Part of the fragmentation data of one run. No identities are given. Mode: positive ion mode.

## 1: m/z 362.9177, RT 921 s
198.9596   91, 225.0554   652, 226.9528   999, 233.0819   95, 249.8711   91, 285.0176   91, 285.2037   95, 296.0963   123, 307.9153   95, 310.2491   110
317.0805   91, 337.1817   95, 360.3171   91, 360.6978   101

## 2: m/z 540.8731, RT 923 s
200.9556   483, 200.9734   99, 225.0461   95, 226.9519   552, 268.9394   207, 327.1895   106, 327.2043   199, 334.8051   99, 335.0180   102, 335.0356   128
336.9255   999, 404.9045   97, 404.9211   207, 407.1466   108

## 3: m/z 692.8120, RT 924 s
198.9573   94, 200.9463   157, 216.9238   144, 225.0497   238, 226.9490   999, 242.9284   92, 333.0343   136, 348.8850   91, 352.8985   174, 361.0300   208
420.8913   225, 430.9136   120, 488.8660   130, 488.8852   107

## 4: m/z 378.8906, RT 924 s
195.1190   999, 208.8782   295, 226.8876   564, 244.9090   260, 254.8898   405, 255.0518   165, 278.9102   230, 283.0002   165, 303.0406   180, 304.9489   165
311.1417   165, 322.9519   220, 337.9716   370, 338.9799   240

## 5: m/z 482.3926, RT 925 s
200.9486   161, 203.0709   153, 225.0520   526, 226.9501   999, 239.1456   124, 268.9807   148, 278.8987   126, 283.1765   870, 283.2088   134, 345.0786   183
367.0539   158, 367.0653   169, 422.9386   118, 436.9637   145

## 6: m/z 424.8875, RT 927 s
203.0714   178, 220.9347   110, 226.9520   65, 239.1462   186, 239.1694   41, 245.1182   999, 246.1230   152, 247.1170   65, 288.9237   198

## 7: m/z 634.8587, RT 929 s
218.9226   81, 225.0506   205, 226.9531   999, 227.9537   70, 294.9438   89, 336.8018   53, 361.0280   227, 362.9267   684, 363.9282   91, 430.9142   429
430.9519   80, 430.9680   64, 439.8994   63, 498.8987   123

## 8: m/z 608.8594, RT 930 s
198.9531   153, 200.9503   519, 225.0566   318, 226.9498   999, 288.9187   161, 309.2789   137, 311.0430   174, 336.9306   484, 361.0273   130, 362.9237   217
404.9164   376, 429.0039   172, 430.8995   133, 472.8994   310

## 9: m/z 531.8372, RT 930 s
200.9474   302, 200.9556   240, 225.0516   569, 226.9508   999, 226.9768   150, 329.2123   254, 330.8147   184, 336.7951   208, 336.9232   211, 361.0268   398
362.9194   297, 408.7909   208, 489.8100   195, 490.8130   150

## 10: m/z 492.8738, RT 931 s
218.9217   165, 220.9309   230, 225.0528   265, 226.9525   903, 270.9481   165, 276.9732   156, 288.9230   999, 288.9362   465, 288.9584   226, 290.9168   152
333.7248   156, 356.9034   209, 409.3518   165, 437.9828   156

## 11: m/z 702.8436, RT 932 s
200.9500   90, 225.0526   205, 226.9512   999, 294.9337   90, 361.0260   60, 362.9232   264, 430.9133   772, 430.9403   120, 431.9229   83, 444.9999   51
498.9024   133, 498.9193   80, 566.8717   53, 566.8900   98

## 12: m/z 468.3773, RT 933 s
200.9514   94, 224.8947   96, 226.9275   77, 234.9067   77, 245.1155   999, 245.1628   70, 246.1963   75, 283.1754   418, 284.1808   181, 335.0302   102
362.9351   109, 370.9008   77, 374.9359   83, 451.3496   73
